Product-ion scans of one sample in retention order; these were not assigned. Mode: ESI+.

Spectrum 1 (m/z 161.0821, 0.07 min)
strong (>30%): 68.0501 93.0451 120.0558 161.0821
medium (5-30%): 54.0345 67.0296 69.0454 79.0295 92.0498 95.0608 96.0448 107.0607 108.0557 111.0554 119.0606 121.0638 134.0712

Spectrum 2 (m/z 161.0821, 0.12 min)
strong (>30%): 68.0501 93.0451 120.0558 121.0639 161.0821
medium (5-30%): 54.0346 67.0295 69.0453 79.0295 92.0498 95.0607 96.0448 108.0557 111.0555 119.0605 134.0711
weak (<5%): 94.0403 107.0601

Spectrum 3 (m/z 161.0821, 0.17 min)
strong (>30%): 68.0501 93.0452 120.0558 161.0822
medium (5-30%): 54.0345 69.0454 79.0297 92.0498 95.0608 96.0447 108.0559 111.0554 119.0606 121.0637 134.0714
weak (<5%): 136.0504

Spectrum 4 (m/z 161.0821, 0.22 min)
strong (>30%): 68.0501 93.0452 120.0557 161.0824
medium (5-30%): 54.0345 79.0295 92.0498 95.0609 96.0449 108.0560 119.0605 121.0641 134.0710
weak (<5%): 67.0297 69.0454 80.0499 107.0606 111.0558

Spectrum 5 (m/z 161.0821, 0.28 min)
strong (>30%): 68.0501 93.0451 120.0558 161.0821
medium (5-30%): 54.0346 64.0444 67.0295 69.0451 79.0297 92.0499 95.0608 96.0447 107.0606 108.0557 111.0555 119.0607 121.0638 134.0714

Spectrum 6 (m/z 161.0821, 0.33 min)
strong (>30%): 68.0501 93.0452 120.0558 161.0821
medium (5-30%): 54.0344 67.0296 69.0452 79.0295 92.0499 94.0529 95.0607 96.0449 107.0606 111.0556 119.0605 121.0640 134.0712
weak (<5%): 108.0559

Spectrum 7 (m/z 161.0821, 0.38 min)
strong (>30%): 68.0501 93.0451 120.0558 161.0821
medium (5-30%): 54.0346 66.0343 67.0295 69.0452 79.0294 92.0498 95.0606 96.0449 107.0604 111.0554 119.0604 121.0639 134.0711
weak (<5%): 108.0558

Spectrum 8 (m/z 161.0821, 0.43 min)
strong (>30%): 68.0501 93.0451 120.0558 121.0639 161.0821
medium (5-30%): 54.0346 67.0296 69.0452 79.0296 92.0499 95.0608 96.0447 108.0557 111.0554 119.0605 134.0712
weak (<5%): 107.0608 136.0502

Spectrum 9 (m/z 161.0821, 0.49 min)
strong (>30%): 68.0501 93.0451 120.0557 121.0638 161.0822
medium (5-30%): 54.0346 67.0297 69.0453 79.0296 92.0500 95.0607 96.0449 108.0560 111.0553 119.0606 134.0714
weak (<5%): 107.0606

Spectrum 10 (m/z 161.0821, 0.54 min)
strong (>30%): 68.0501 93.0452 120.0558 161.0822
medium (5-30%): 54.0345 79.0295 95.0608 96.0447 107.0606 119.0606 121.0638 134.0714
weak (<5%): 66.0344 67.0297 69.0453 92.0499 108.0560 111.0552

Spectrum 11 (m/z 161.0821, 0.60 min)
strong (>30%): 68.0501 93.0451 120.0557 161.0822
medium (5-30%): 54.0347 69.0452 79.0296 92.0498 95.0608 96.0447 108.0558 111.0555 119.0607 121.0639 134.0710
weak (<5%): 66.0344 67.0297 107.0608

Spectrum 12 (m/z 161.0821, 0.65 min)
strong (>30%): 68.0501 93.0451 120.0557 161.0822
medium (5-30%): 54.0347 67.0296 79.0296 92.0499 95.0608 96.0448 108.0559 111.0555 119.0605 121.0639 134.0713
weak (<5%): 69.0451 136.0504

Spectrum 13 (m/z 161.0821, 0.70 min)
strong (>30%): 68.0501 93.0451 120.0558 161.0822
medium (5-30%): 54.0345 67.0297 79.0296 92.0499 95.0608 96.0447 111.0556 119.0607 121.0641 134.0712
weak (<5%): 66.0345 94.0407 107.0609

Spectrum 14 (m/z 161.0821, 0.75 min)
strong (>30%): 68.0501 93.0451 120.0558 121.0638 161.0822
medium (5-30%): 54.0345 79.0296 92.0498 95.0608 96.0448 107.0606 111.0555 119.0605 134.0718
weak (<5%): 66.0345 67.0296 69.0453 108.0561

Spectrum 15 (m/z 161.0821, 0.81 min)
strong (>30%): 68.0501 93.0452 120.0558 161.0822
medium (5-30%): 54.0345 66.0344 67.0297 69.0453 79.0297 92.0499 95.0607 96.0449 107.0607 108.0559 111.0554 119.0606 121.0638 134.0712

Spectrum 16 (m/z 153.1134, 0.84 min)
strong (>30%): 71.9299 72.9377 130.9664 148.9769
medium (5-30%): 70.9424 71.9407 90.9481 111.9685 112.9560 112.9670 123.0084 129.9789 153.1132

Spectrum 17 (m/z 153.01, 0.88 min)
strong (>30%): 79.0217 101.0137 109.0111 123.0084
medium (5-30%): 61.0113 63.0071 71.9298 72.9377 90.9481 111.9685 114.0029 118.0163 122.9421 130.9663 137.9289 141.0160 148.9769 150.9510

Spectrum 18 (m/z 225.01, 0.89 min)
strong (>30%): 62.0191 165.0066
medium (5-30%): 55.9351 61.0113 64.0150 71.9299 72.9377 90.9481 105.9174 118.9251 134.9563 137.0117 146.9960 150.9510 155.0224 166.0079 179.9545 183.0173

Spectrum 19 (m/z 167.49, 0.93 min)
strong (>30%): 78.0139 79.0217 134.9198 152.9303 157.0110
medium (5-30%): 61.0113 62.0192 62.9906 71.9299 72.9376 89.9404 90.9481 114.9864 116.9093 134.9560 141.0161 143.9671 150.9511

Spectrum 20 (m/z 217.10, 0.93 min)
strong (>30%): 157.0110
medium (5-30%): 61.0113 139.0001

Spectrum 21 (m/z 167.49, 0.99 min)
strong (>30%): 79.0217 134.9198 157.0110
medium (5-30%): 61.0113 62.9906 71.9299 72.9376 78.0139 89.9402 90.9481 114.9865 116.9094 134.9560 139.0002 141.0160 143.9670 150.9510 152.9303

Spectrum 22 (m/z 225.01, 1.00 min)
strong (>30%): 62.0192 137.0117 165.0067
medium (5-30%): 55.9351 61.0114 64.0150 71.9299 72.9377 90.9481 118.9252 134.9565 146.9961 150.9509 151.9593 155.0224 166.0076 178.9459 183.0174

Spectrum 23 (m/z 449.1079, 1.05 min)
strong (>30%): 123.0442 165.0184 177.0184 219.0286 231.0286 297.0753 325.0704
medium (5-30%): 139.0386 173.0236 183.0289 205.0491 215.0337 249.0391 255.0654 261.0386 283.0598 317.0657 326.0737

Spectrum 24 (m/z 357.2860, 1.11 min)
strong (>30%): 114.0915 131.1179 227.1752 244.2018 357.2859
medium (5-30%): 96.0811 209.1648 226.1915 228.1786 322.2491 339.2753 340.2587
weak (<5%): 113.1076

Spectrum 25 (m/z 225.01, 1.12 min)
strong (>30%): 62.0191 137.0117 165.0066
medium (5-30%): 55.9351 61.0114 64.0149 71.9299 72.9375 90.9480 118.9251 134.9561 136.9357 146.9958 150.9510 155.0219 166.0077 178.9453 183.0176

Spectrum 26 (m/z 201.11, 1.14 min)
strong (>30%): 201.1096
medium (5-30%): 132.9588 155.9745 177.9560
weak (<5%): 61.0113 72.0037 109.0586 111.0824 114.0552 137.9641 156.9828 178.9561

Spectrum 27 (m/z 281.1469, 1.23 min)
strong (>30%): 281.1469
medium (5-30%): 153.0996
weak (<5%): 91.9527 127.9318 149.0231 203.8612

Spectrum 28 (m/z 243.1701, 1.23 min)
strong (>30%): 85.0652 114.0914
medium (5-30%): 113.0598 131.1178

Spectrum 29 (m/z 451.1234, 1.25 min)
strong (>30%): 107.0494 195.0285 285.0754
medium (5-30%): 85.0287 165.0179 177.0186 179.0340 183.0281 191.0352 205.0508 219.0293 231.0289 239.0704 249.0399 257.0814 267.0656 281.0814 309.0769

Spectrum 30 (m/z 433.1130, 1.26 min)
strong (>30%): 107.0494 165.0180 231.0285 309.0753
medium (5-30%): 63.9114 139.0388 173.0232 177.0182 183.0291 191.0325 215.0339 219.0288 239.0705 249.0394 261.0388 267.0649 281.0805 301.0706

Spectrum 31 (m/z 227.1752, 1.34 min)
strong (>30%): 100.1124
medium (5-30%): 83.0860 167.0038 209.1650 227.1755

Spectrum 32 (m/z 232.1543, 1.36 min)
strong (>30%): 114.0915
medium (5-30%): 55.0549 101.0601 132.1019 214.1434
weak (<5%): 69.0704 96.0815 115.0947

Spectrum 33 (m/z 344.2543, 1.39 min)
strong (>30%): 114.0915 227.1752
medium (5-30%): 89.0601 96.0810 131.1180 228.1591 244.2016 326.2437 327.2263
weak (<5%): 133.0855

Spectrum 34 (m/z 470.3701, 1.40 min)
strong (>30%): 114.0915 209.1647 227.1753 244.2018 322.2489 340.2590 357.2861 470.3712
medium (5-30%): 96.0811 113.1075 131.1182 226.1913 228.1589 228.1793 339.2755 358.2894 452.3583 453.3442

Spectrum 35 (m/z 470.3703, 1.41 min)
strong (>30%): 114.0915 209.1647 227.1752 244.2020 340.2567 357.2860 470.3702
medium (5-30%): 96.0811 131.1179 226.1909 228.1588 228.1787 322.2484 323.2526 341.2630 358.2896 452.3590 453.3469

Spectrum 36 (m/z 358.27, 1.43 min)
strong (>30%): 114.0915 227.1751 228.1593
medium (5-30%): 96.0812 131.1177 209.1646 245.1858 341.2424 358.2686

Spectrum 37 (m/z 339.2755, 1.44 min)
strong (>30%): 339.2753
medium (5-30%): 96.0812 114.0915 209.1648 227.1756
weak (<5%): 131.1176 226.1913

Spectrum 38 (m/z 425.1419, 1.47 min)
strong (>30%): 425.1396
medium (5-30%): 84.9362 166.0071 224.9650
weak (<5%): 191.0117

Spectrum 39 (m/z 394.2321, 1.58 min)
strong (>30%): 266.1836 394.2316
weak (<5%): 87.0445 218.9235

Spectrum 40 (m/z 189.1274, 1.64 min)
strong (>30%): 156.0934 171.1167 189.1273
medium (5-30%): 69.0341 79.0217 105.0701 119.0856 131.0855 143.0856 144.9471 145.1011 147.0802 147.1169 159.1166 172.1192 174.1043

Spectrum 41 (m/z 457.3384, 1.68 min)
strong (>30%): 114.0915 227.1751
medium (5-30%): 96.0809 131.1183 209.1645 228.1588 244.2021 327.2273 340.2608 357.2851 439.3271 440.3136

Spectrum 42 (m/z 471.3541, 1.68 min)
strong (>30%): 96.0811 114.0914 209.1647 227.1756 228.1590 245.1856 322.2481 341.2430 358.2696 453.3426 471.3527
medium (5-30%): 132.1019 229.1632 340.2598 454.3258
weak (<5%): 113.1077 115.0755 228.1790

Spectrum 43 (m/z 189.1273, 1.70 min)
strong (>30%): 156.0931 171.1167 189.1272
medium (5-30%): 79.0216 105.0703 119.0856 133.1010 144.9471 145.1006 147.1165 159.1168
weak (<5%): 143.0856 172.1196 174.1037

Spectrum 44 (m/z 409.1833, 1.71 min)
strong (>30%): 409.1829
medium (5-30%): 65.0869
weak (<5%): 54.0540 137.0458 246.0486

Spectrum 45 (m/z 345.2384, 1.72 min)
strong (>30%): 114.0915 228.1592
medium (5-30%): 63.9091 96.0811 132.1019 227.1752 245.1856 327.2275

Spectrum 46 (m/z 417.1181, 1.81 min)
strong (>30%): 219.0287 231.0285 261.0392
medium (5-30%): 147.0441 165.0181 177.0181 183.0287 191.0338 220.0326 233.0442 243.0285 249.0392 279.0494 285.0755 297.0762 339.0859 351.0861
weak (<5%): 63.9478

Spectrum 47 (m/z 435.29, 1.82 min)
strong (>30%): 165.0182 195.0288 219.0287 231.0285 435.2944
medium (5-30%): 147.0441 177.0181 183.0290 191.0341 196.0320 220.0320 243.0287 249.0394 261.0389 285.0758 297.0765 339.0858 351.0851

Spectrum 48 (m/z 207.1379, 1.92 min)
strong (>30%): 85.0288 123.1169 207.1378
medium (5-30%): 81.0703 107.0858 109.1014 119.0858 121.1013 124.1203 125.0597 147.0804 147.1167 149.0960 184.9692 189.1274
weak (<5%): 105.0699 151.0754 165.1273

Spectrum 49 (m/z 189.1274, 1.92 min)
strong (>30%): 156.0932 171.1167 189.1272
medium (5-30%): 69.0339 119.0857 133.1011 144.9472 145.1010 147.0802 147.1167 159.1170 172.1200 174.1037
weak (<5%): 105.0698 131.0854 143.0859 161.0959 161.1325

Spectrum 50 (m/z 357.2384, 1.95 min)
strong (>30%): 114.0915
medium (5-30%): 85.0652 96.0811 113.0599 132.1019 190.1225 208.1330 227.1750 228.1592 245.1857
weak (<5%): 115.0950 207.1485

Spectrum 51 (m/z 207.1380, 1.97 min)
strong (>30%): 85.0288 95.0859 119.0856 123.0806 123.1170 149.0960 161.1324 184.9688 189.1273 207.1376
medium (5-30%): 67.0548 93.0702 105.0701 107.0857 109.1015 121.1012 147.1168 165.1272

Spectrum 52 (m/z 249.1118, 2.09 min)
strong (>30%): 159.0805 187.0750 249.1121
medium (5-30%): 105.0702 119.0859 129.0700 131.0856 143.0848 157.0652 161.0961 171.0803 188.9252 189.0912 199.0752 204.0781 216.0783 226.9542 231.1015

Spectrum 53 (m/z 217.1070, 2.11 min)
strong (>30%): 111.0442 155.0701 173.0807
medium (5-30%): 55.0549 83.0496 89.0601 101.0600 127.0754 129.0546 156.0735 157.0107 217.1068
weak (<5%): 85.0652 87.0445 89.0238

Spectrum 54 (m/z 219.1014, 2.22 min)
strong (>30%): 134.9560 150.9510 174.0673 189.0908 192.9622 201.0910 219.1018
medium (5-30%): 129.0699 131.0857 141.0701 152.9663 157.0648 158.0726 159.0067 159.0798 169.0650 175.0755 178.9456

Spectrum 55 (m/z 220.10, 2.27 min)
strong (>30%): 134.9561 150.9511 152.9665 177.0908 192.9623 220.1026
medium (5-30%): 74.9395 74.9442 77.0517 94.0338 133.1005 135.1178 159.1161 161.0958 161.1327 174.9851 178.9459 195.1917

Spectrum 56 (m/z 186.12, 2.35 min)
strong (>30%): 55.9351 88.0220 105.9350 128.9507 163.9402 186.1180
medium (5-30%): 56.9655 71.9301 73.9453 90.9482 118.9429 123.9457 135.9452 136.9534 142.9503 146.9615 153.9557 181.9506

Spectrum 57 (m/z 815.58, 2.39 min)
strong (>30%): 815.5804
weak (<5%): 64.0520 64.0556

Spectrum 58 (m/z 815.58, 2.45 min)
strong (>30%): 815.5800
medium (5-30%): 64.0529
weak (<5%): 79.9305 135.1009 263.8305 271.1551 688.9183

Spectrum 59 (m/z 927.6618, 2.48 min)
strong (>30%): 927.6613

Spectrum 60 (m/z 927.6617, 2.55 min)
strong (>30%): 927.6617

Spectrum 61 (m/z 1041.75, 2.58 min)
strong (>30%): 1040.7460 1041.7484

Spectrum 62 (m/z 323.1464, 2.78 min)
strong (>30%): 323.1465
medium (5-30%): 114.0920
weak (<5%): 197.9975 249.1080 284.3310 300.9926

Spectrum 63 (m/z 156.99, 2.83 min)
strong (>30%): 97.0078 106.9921 115.9641 125.0024
medium (5-30%): 53.9397 72.9376 74.9380 78.9974 92.9484 110.0714 126.9554 133.9499 133.9744
weak (<5%): 113.9637 144.9657

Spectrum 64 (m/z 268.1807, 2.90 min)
strong (>30%): 74.0969 195.0913
medium (5-30%): 175.1228 268.1802

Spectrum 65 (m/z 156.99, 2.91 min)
strong (>30%): 97.0079 106.9921 115.9641 125.0025
medium (5-30%): 53.9397 64.0706 74.9380 78.9975 92.9483 110.0714 126.9553 133.9500 133.9744
weak (<5%): 72.9376 113.9638 144.9661

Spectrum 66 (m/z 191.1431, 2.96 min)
strong (>30%): 71.0497 107.0858 109.1014 121.1012 131.0855 133.1011 135.0803 173.1324 191.1429
medium (5-30%): 67.0548 85.0652 105.0701 109.0650 119.0856 123.0805 145.1010 147.1168 149.1323

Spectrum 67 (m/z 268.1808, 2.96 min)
strong (>30%): 74.0969 195.0915
medium (5-30%): 175.1229 268.1811

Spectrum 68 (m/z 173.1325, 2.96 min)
strong (>30%): 131.0854 173.1323
medium (5-30%): 145.1010 158.1088
weak (<5%): 105.0701 119.0856 131.9298 132.0889 144.0933 149.9405 171.1169

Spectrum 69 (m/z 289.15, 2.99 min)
strong (>30%): 195.0916
medium (5-30%): 94.0655 196.0950 289.1525

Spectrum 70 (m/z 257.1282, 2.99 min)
strong (>30%): 212.1069 228.0887 229.0982 229.1333 242.1045 257.1279
medium (5-30%): 122.0600 164.0707 184.1116 197.0834 200.0932 201.1383 202.1223 214.1099 230.1174 230.1377 234.9504 239.1178

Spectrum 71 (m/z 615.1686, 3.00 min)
strong (>30%): 317.0838 321.0728
medium (5-30%): 114.0916 322.0771 615.1642
weak (<5%): 228.1587 229.0679

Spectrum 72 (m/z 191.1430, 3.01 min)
strong (>30%): 107.0857 109.1013 121.1013 131.0855 135.0802 173.1324 191.1428
medium (5-30%): 61.0112 71.0497 93.0702 95.0859 105.0701 105.9633 109.0651 133.1006 145.1014 147.1167 149.1325

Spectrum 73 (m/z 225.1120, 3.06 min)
strong (>30%): 107.0857 133.1010 135.1167 161.0959 179.1064
medium (5-30%): 93.0704 105.0702 121.0649 151.1119 165.0066 180.1101

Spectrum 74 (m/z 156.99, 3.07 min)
strong (>30%): 97.0079 106.9921 115.9641 125.0025
medium (5-30%): 53.9397 72.9376 74.9380 78.9974 92.9484 110.0714 113.9637 126.9554 133.9499 133.9744
weak (<5%): 144.9657

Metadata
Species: Euphorbiaceae
Acquired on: Q-Exactive Plus
Preparation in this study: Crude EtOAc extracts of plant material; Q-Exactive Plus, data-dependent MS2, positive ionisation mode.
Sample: setting: New Caledonia; method: Q-Exactive Plus, ddMS2, positive mode; material: plant crude extract; extract: ethyl acetate
Data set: New Caledonian Euphorbiaceae part1
